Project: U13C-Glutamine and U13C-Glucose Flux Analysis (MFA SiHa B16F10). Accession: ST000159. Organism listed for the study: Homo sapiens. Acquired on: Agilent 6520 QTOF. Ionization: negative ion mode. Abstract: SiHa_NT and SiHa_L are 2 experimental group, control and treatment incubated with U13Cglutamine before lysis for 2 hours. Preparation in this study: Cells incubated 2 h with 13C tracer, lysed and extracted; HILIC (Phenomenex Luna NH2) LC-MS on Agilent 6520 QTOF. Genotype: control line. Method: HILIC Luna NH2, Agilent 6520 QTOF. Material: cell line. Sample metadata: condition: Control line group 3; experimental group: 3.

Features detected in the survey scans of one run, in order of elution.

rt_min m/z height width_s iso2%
18.23 285.096 1.4e3 20 -
18.23 193.903 1.3e3 61 -
18.23 368.824 1.2e3 8 -
18.25 225.952 2.0e3 18 -
18.27 176.926 2.5e3 59 -
18.27 348.835 2.4e3 46 -
18.27 238.860 1.6e3 16 -
18.28 187.995 3.3e3 24 -
18.28 308.077 1.3e3 12 -
18.30 177.034 1.6e3 23 -
18.30 271.097 1.4e3 23 -
18.32 150.943 2.6e3 219 -
18.32 370.862 1.7e3 7 -
18.32 449.289 1.7e3 113 -
18.32 370.805 1.5e3 7 -
18.32 285.047 1.5e3 98 -
18.33 234.920 3.4e3 44 -
18.33 250.872 1.7e3 32 -
18.33 358.801 1.3e3 72 -
18.33 235.110 1.1e3 18 -
18.37 233.041 1.2e3 6 -
18.37 122.968 1.1e3 37 -
18.38 433.293 1.9e3 78 -
18.38 238.897 1.1e3 16 -
18.38 461.290 1.1e3 63 -
18.40 176.982 2.8e3 109 -
18.42 342.826 1.2e3 31 -
18.43 350.853 2.0e3 10 -
18.43 294.884 1.9e3 13 -
18.43 222.885 1.2e3 13 -
18.45 423.992 1.7e3 19 -
18.45 263.013 1.7e3 9 -
18.47 332.856 1.6e3 16 -
18.47 271.100 1.2e3 9 -
18.48 439.965 3.5e3 19 -
18.48 220.066 1.2e3 16 -
18.48 478.089 1.2e3 18 -
18.50 216.019 2.3e3 27 -
18.50 275.106 1.3e3 97 -
18.52 254.884 2.6e3 21 -
